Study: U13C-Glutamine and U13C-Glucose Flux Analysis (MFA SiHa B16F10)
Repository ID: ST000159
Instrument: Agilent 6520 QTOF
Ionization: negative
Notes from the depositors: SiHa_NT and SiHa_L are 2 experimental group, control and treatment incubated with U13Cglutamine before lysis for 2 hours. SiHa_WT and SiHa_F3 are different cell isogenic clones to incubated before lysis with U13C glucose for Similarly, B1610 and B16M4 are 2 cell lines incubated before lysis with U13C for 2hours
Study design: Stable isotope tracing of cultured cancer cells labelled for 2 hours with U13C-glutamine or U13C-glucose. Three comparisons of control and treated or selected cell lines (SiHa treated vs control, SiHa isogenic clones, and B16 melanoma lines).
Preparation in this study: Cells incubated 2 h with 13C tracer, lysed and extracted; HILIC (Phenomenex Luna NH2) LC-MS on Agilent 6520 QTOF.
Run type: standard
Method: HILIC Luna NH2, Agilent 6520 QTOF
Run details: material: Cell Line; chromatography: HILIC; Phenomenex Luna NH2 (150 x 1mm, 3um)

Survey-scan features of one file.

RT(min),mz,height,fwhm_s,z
21.18,235.111,9.6e2,48,-
21.18,304.172,9.6e2,11,-
21.18,347.213,8.4e2,35,-
21.20,423.276,1.2e3,95,-
21.20,459.827,9.7e2,6,-
21.20,742.758,8.2e2,33,-
21.22,450.293,9.0e2,63,-
21.23,736.767,8.0e2,17,-
21.23,437.970,7.7e2,68,-
21.25,214.917,1.5e3,9,-
21.25,176.980,1.1e3,10,-
21.25,716.756,9.5e2,12,-
21.25,404.234,8.4e2,46,-
21.25,559.810,7.9e2,37,-
21.25,271.473,7.6e2,12,-
21.25,839.749,7.6e2,26,-
21.27,233.047,1.1e3,10,-
21.27,276.881,1.1e3,22,-
21.27,473.291,1.0e3,95,-
21.27,465.287,9.2e2,33,-
21.27,444.942,7.4e2,12,-
21.28,340.898,9.3e2,11,-
21.28,276.928,8.9e2,22,-
21.28,391.244,7.7e2,14,-
21.30,381.908,7.3e2,17,-
21.32,155.060,1.2e3,47,-
21.33,134.971,1.3e3,86,-
21.33,734.764,1.3e3,13,-
21.33,198.955,1.3e3,18,-
21.33,254.906,1.2e3,6,-
21.33,361.190,8.5e2,38,-
21.33,544.843,8.0e2,10,-
21.35,478.838,1.5e3,78,-
21.37,475.034,8.9e2,5,-
21.37,654.752,7.3e2,6,-
21.38,285.098,9.0e2,27,-
21.38,434.290,8.7e2,16,-
21.38,1041.048,7.5e2,6,-
21.38,865.746,7.2e2,10,-
21.40,550.769,1.2e3,45,-
21.40,253.019,1.1e3,26,-
21.40,593.777,9.4e2,108,-
21.40,726.786,8.7e2,76,-
21.40,193.054,8.6e2,30,-
21.42,177.036,1.0e3,24,-
21.42,673.765,7.2e2,17,-
21.43,285.046,9.0e2,11,-
21.43,611.790,7.6e2,89,-
21.45,176.977,1.1e3,13,-
21.45,312.982,1.1e3,11,-
21.45,233.042,1.1e3,9,-
21.45,576.825,8.0e2,22,-
21.47,254.905,1.2e3,17,-
21.47,699.795,1.2e3,37,-
21.47,459.828,1.2e3,42,-
21.47,434.967,9.6e2,14,-
21.47,708.773,9.3e2,102,-
21.47,448.270,8.3e2,38,-
21.47,581.367,8.1e2,53,-
21.47,376.854,7.8e2,9,-
21.48,285.048,1.3e3,118,-
21.48,285.094,1.1e3,6,-
21.48,762.759,9.7e2,21,-
21.48,674.791,8.4e2,32,-
21.48,261.128,8.2e2,42,-
21.48,376.861,8.0e2,17,3
21.52,476.307,8.0e2,28,-
21.53,254.956,8.8e2,4,-
21.55,434.296,9.5e2,14,-
21.55,304.167,8.4e2,23,-
21.55,320.886,7.3e2,17,-
21.57,516.818,1.3e3,18,-
21.58,195.032,1.6e3,47,-
21.58,658.790,1.5e3,88,1
21.58,444.952,8.1e2,22,-
21.62,544.846,1.2e3,30,-
21.62,699.800,1.1e3,9,-
21.62,417.874,8.9e2,44,-
21.63,736.765,8.7e2,27,-
21.65,184.986,7.7e2,35,-
21.67,491.803,1.1e3,42,-
21.68,254.908,1.3e3,24,-
21.68,177.038,1.1e3,13,-
21.68,168.963,1.0e3,33,-
21.68,674.798,9.0e2,9,-
21.70,379.908,1.4e3,75,-
21.70,559.815,9.6e2,7,-
21.70,271.099,8.9e2,12,-
21.70,288.909,8.7e2,5,-
21.70,304.170,8.2e2,21,-
21.71,595.789,1.7e3,22,-
21.71,198.953,1.1e3,15,-
21.71,276.880,1.0e3,38,-
21.71,235.114,7.4e2,18,-
21.73,598.820,1.0e3,46,-
21.75,174.059,1.8e3,33,-
21.75,191.021,1.3e3,32,-
21.75,295.889,9.2e2,28,-
21.75,543.849,9.0e2,49,-
21.77,312.988,1.0e3,22,-
21.78,253.023,1.2e3,10,-
21.78,463.282,8.3e2,14,-
21.80,254.952,8.9e2,6,-
21.80,812.747,8.8e2,59,-
21.81,400.863,1.3e3,59,-
21.81,434.290,8.6e2,14,-
21.81,804.762,7.8e2,19,-
21.83,461.293,1.1e3,24,-
21.83,804.772,9.1e2,40,-
21.83,314.894,8.1e2,10,-
21.83,865.739,7.2e2,35,-
21.85,233.042,1.3e3,15,-
21.85,255.233,1.0e3,58,-
21.85,698.762,9.2e2,34,-
21.85,146.028,8.0e2,77,-
21.85,345.011,7.3e2,16,-
21.86,733.768,8.2e2,29,-
21.88,98.951,1.1e3,18,-
21.88,176.979,9.9e2,8,-
21.88,708.768,9.8e2,5,-
21.88,152.931,8.3e2,85,-
21.88,418.250,8.2e2,12,-
21.88,362.897,8.2e2,39,-
21.90,613.787,1.3e3,87,-
21.90,492.802,1.0e3,126,-
21.90,276.930,9.3e2,25,-
21.90,576.827,8.7e2,33,-
21.90,674.795,8.6e2,14,-
21.90,288.910,8.5e2,9,-
21.90,463.275,8.5e2,19,-
21.90,285.095,7.5e2,5,-
21.91,137.936,1.7e3,125,-
21.93,253.020,1.3e3,19,-
21.93,416.265,1.1e3,13,-
21.93,840.741,7.7e2,83,-
21.95,361.193,8.0e2,10,-
21.96,621.823,1.4e3,72,-
21.96,312.990,8.2e2,6,-
22.00,699.795,1.2e3,20,-
22.00,561.820,9.0e2,13,-
22.01,275.881,1.2e3,41,-
22.01,265.002,9.2e2,17,-
22.03,254.904,1.8e3,11,-
22.03,191.018,1.5e3,7,-
22.03,177.038,1.1e3,22,-
22.03,448.273,9.0e2,9,-
22.03,698.768,8.7e2,12,-
22.03,628.745,7.3e2,32,-
22.05,595.802,1.7e3,4,-
22.05,475.299,1.3e3,12,-
22.05,270.886,1.3e3,81,-
22.05,434.294,9.8e2,5,-
22.05,193.058,9.5e2,12,-
22.06,786.756,9.4e2,15,-
22.06,254.955,9.0e2,13,-
22.06,435.276,8.2e2,17,-
22.08,538.806,9.8e2,187,-
22.08,143.108,9.8e2,81,-
22.08,192.068,8.7e2,6,-
22.08,196.990,8.1e2,10,-
22.08,659.787,7.9e2,13,-
22.08,641.778,7.4e2,13,-
22.08,332.885,7.3e2,24,-
22.10,597.824,1.3e3,12,-
22.10,235.110,8.8e2,36,-
22.10,717.766,7.7e2,9,-
22.10,252.923,7.7e2,8,-
22.11,561.812,1.1e3,89,-
22.13,233.040,1.2e3,26,-
22.13,736.770,9.7e2,31,-
22.15,674.789,8.5e2,18,1
22.15,503.838,7.2e2,50,-
22.16,275.882,1.3e3,68,-
22.16,576.820,7.2e2,17,-
22.18,708.776,1.2e3,35,-
22.20,699.799,1.4e3,5,-
22.20,406.251,7.9e2,37,-
22.20,210.922,7.4e2,8,-
22.21,478.838,1.6e3,79,-
22.21,582.811,9.3e2,60,-
22.21,254.960,8.4e2,7,-
22.23,630.795,1.3e3,67,-
22.23,276.927,1.1e3,12,-
22.23,491.805,1.0e3,34,-
22.23,839.743,8.8e2,56,-
22.23,659.796,7.5e2,10,-
22.25,381.904,1.2e3,48,-
22.25,404.231,9.0e2,19,-
22.26,516.801,1.5e3,12,-
22.26,176.975,1.2e3,31,-
22.26,672.754,1.1e3,253,-
22.26,461.293,9.1e2,13,-
22.28,286.912,1.5e3,69,-
22.30,192.911,1.0e3,12,-
22.30,598.823,9.7e2,50,-
22.30,562.829,9.3e2,30,-
22.30,434.292,8.4e2,38,-
22.30,448.270,7.5e2,9,-
22.31,604.812,1.2e3,80,-
22.31,98.953,1.2e3,88,-
22.31,285.098,8.7e2,32,-
22.31,168.962,7.7e2,8,-
22.31,304.167,7.5e2,12,-
22.33,444.951,9.0e2,19,-
22.33,210.929,8.5e2,9,-
22.33,288.907,7.9e2,16,-
22.33,193.056,7.2e2,8,-
22.35,276.932,1.1e3,7,-
22.35,461.287,9.4e2,14,-
22.35,614.778,8.0e2,8,-
22.36,254.905,1.3e3,23,-
22.36,265.005,1.2e3,58,-
22.38,447.275,1.3e3,64,-
22.38,276.879,1.3e3,22,-
22.38,168.965,9.2e2,6,-
22.38,435.279,8.5e2,45,-
22.38,743.759,7.8e2,19,-
22.38,777.772,7.6e2,25,-
22.40,233.047,1.3e3,7,-
22.40,312.983,1.1e3,38,-
22.40,475.298,1.1e3,9,-
22.40,417.868,8.7e2,15,-
22.40,698.759,8.6e2,6,-
22.41,253.021,1.5e3,36,-
22.41,603.814,7.8e2,69,-
22.41,210.923,7.3e2,11,-
22.43,726.788,1.3e3,37,-
22.43,177.040,1.2e3,29,-
22.43,340.899,9.5e2,56,-
22.43,603.821,7.6e2,13,-
22.45,176.923,1.8e3,19,-
22.45,423.271,1.0e3,14,-
22.45,360.925,8.0e2,14,-
22.45,576.818,7.6e2,7,-
22.46,275.107,1.3e3,57,-
22.46,319.888,1.2e3,86,-
22.46,778.771,1.0e3,55,-
22.46,361.189,1.0e3,40,-
22.46,459.305,9.1e2,14,-
22.46,177.900,7.8e2,9,-
22.48,559.809,1.4e3,278,-
22.48,176.977,1.0e3,15,-
22.50,233.043,1.3e3,26,-
22.50,195.029,1.1e3,8,-
22.53,317.892,1.3e3,103,-
22.53,727.792,7.9e2,23,-
22.55,171.138,7.7e2,32,-
22.55,538.946,7.6e2,55,-
22.55,217.102,7.2e2,70,-
22.56,593.779,1.0e3,70,-
22.56,659.789,8.6e2,24,-
22.56,725.795,7.9e2,13,-
22.58,379.911,1.3e3,16,-
22.58,613.782,1.2e3,10,-
22.58,210.926,1.1e3,18,-
22.58,812.750,8.8e2,45,-
22.58,295.892,8.2e2,23,-
22.58,582.816,8.0e2,27,-
22.58,382.906,7.2e2,27,-
22.60,701.803,1.2e3,13,-
22.61,459.830,1.3e3,84,-
22.61,271.095,7.6e2,18,-
22.63,254.952,8.4e2,10,-
22.65,559.815,9.1e2,9,-
22.65,438.890,8.1e2,8,-
22.65,840.743,7.9e2,24,-
22.66,264.010,1.4e3,8,-
22.66,340.893,9.8e2,12,-
22.66,698.759,9.1e2,10,-
22.68,432.264,1.1e3,69,-
22.68,400.862,1.1e3,18,-
22.68,459.309,9.1e2,15,-
22.70,582.810,7.6e2,21,-
22.71,270.887,1.2e3,31,-
22.71,195.033,1.1e3,29,-
22.71,820.733,8.7e2,64,-
22.71,475.305,8.6e2,19,-
22.71,334.146,8.1e2,68,-
22.71,120.035,7.8e2,4,-
22.71,673.783,7.3e2,17,-
22.73,233.047,1.2e3,9,-
22.73,198.951,9.9e2,9,-
22.73,192.069,9.7e2,17,-
22.75,630.796,1.3e3,85,-
22.75,708.778,1.1e3,42,-
22.75,598.821,1.1e3,11,-
22.75,193.053,9.9e2,10,-
22.75,475.299,9.6e2,32,-
22.76,561.811,1.2e3,17,-
22.76,168.965,8.3e2,15,-
22.76,812.750,8.3e2,16,-
22.76,465.287,7.7e2,26,-
22.78,417.867,9.6e2,12,-
22.78,503.836,9.1e2,52,-
22.78,717.761,9.0e2,193,-
22.78,314.888,8.9e2,8,-
22.78,361.186,8.1e2,7,-
22.80,805.770,7.9e2,57,-
22.81,320.888,9.2e2,29,-
22.81,295.890,8.3e2,34,-
22.83,191.019,9.6e2,25,-
22.83,210.925,9.5e2,27,-
22.83,444.953,9.4e2,33,-
22.83,690.766,8.4e2,68,-
22.85,997.014,7.9e2,132,-
22.86,177.037,9.7e2,17,-
22.86,376.861,8.7e2,52,-
22.88,733.770,1.1e3,82,-
22.88,562.827,1.0e3,14,-
22.88,659.785,7.7e2,16,-
22.91,174.059,1.6e3,27,-
22.91,562.833,9.9e2,18,-
22.91,794.743,7.7e2,33,-
22.91,803.772,7.6e2,85,-
22.91,654.758,7.2e2,21,-
22.93,374.856,7.6e2,24,-
22.95,674.795,1.1e3,43,-
22.95,423.276,8.8e2,79,-
22.96,319.889,1.3e3,60,-
22.96,863.751,8.8e2,8,-
22.98,595.805,1.8e3,14,-
22.98,306.080,1.6e3,10,-
22.98,400.864,1.1e3,5,-
22.98,176.976,9.5e2,15,-
22.98,235.110,7.6e2,33,-
22.98,543.853,7.4e2,9,-
22.98,146.029,7.3e2,39,-
23.00,804.762,1.1e3,11,-
23.00,233.049,1.0e3,5,-
23.00,376.858,8.8e2,11,-
23.00,461.293,8.3e2,17,-
23.00,777.772,7.7e2,52,-
23.00,624.815,7.6e2,8,-
23.01,198.954,1.2e3,90,-
23.01,340.894,9.8e2,8,-
23.03,673.770,8.3e2,12,-
23.03,320.883,8.2e2,10,-
23.05,514.946,1.1e3,92,-
23.05,785.763,8.6e2,150,-
23.05,715.764,7.7e2,79,-
23.05,743.760,7.5e2,25,-
23.05,725.794,7.4e2,40,-
23.05,382.901,7.3e2,13,-
23.05,394.864,7.3e2,5,-
23.06,604.812,1.3e3,62,-
23.06,648.811,8.6e2,71,-
23.08,356.994,1.5e3,129,-
23.08,233.046,1.4e3,15,-
23.08,597.819,1.3e3,34,-
23.08,475.295,9.6e2,11,-
23.08,741.760,8.5e2,70,-
23.08,545.843,8.2e2,27,-
23.08,763.762,8.1e2,39,-
23.10,597.826,1.4e3,9,-
23.10,484.878,9.7e2,40,-
23.10,726.797,9.0e2,11,-
23.10,492.799,8.3e2,7,-
23.10,443.867,7.2e2,9,-
23.11,428.839,1.1e3,76,-
23.11,837.746,1.0e3,301,-
23.11,674.788,9.1e2,5,-
23.13,196.994,8.3e2,15,-
23.15,701.798,1.5e3,164,-
23.15,195.035,1.0e3,8,-
23.16,177.039,1.1e3,9,-
23.16,562.825,1.1e3,10,-
23.18,318.150,9.6e2,8,-
23.18,152.932,7.8e2,13,-
23.18,270.884,7.3e2,13,-
23.20,433.294,1.5e3,71,1
23.20,150.935,1.1e3,34,-
23.20,736.768,1.0e3,92,-
23.21,285.048,1.6e3,53,-
23.21,839.745,9.6e2,60,1
23.21,582.809,9.3e2,9,-
23.21,376.853,8.1e2,11,-
23.23,275.881,1.2e3,10,-
23.23,664.781,1.0e3,115,-
23.23,361.188,8.9e2,32,-
23.23,285.095,8.9e2,7,-
23.23,320.888,8.7e2,31,-
23.23,191.020,8.0e2,25,-
23.23,866.738,8.0e2,103,-
23.23,538.810,7.6e2,14,-
23.25,208.935,1.1e3,53,-
23.25,157.125,7.7e2,18,-
23.25,691.974,7.6e2,34,-
23.25,374.863,7.5e2,10,-
23.26,174.061,1.8e3,8,-
23.26,684.788,1.5e3,114,-
23.26,561.815,1.3e3,45,-
23.26,702.798,1.1e3,109,-
23.26,265.002,1.0e3,21,-
23.26,255.233,8.5e2,55,-
23.26,351.859,7.3e2,10,-
23.28,312.985,1.1e3,44,-
23.28,374.857,8.9e2,14,1
23.28,157.121,8.6e2,15,-
23.30,516.816,1.5e3,16,-
23.30,400.864,1.3e3,41,-
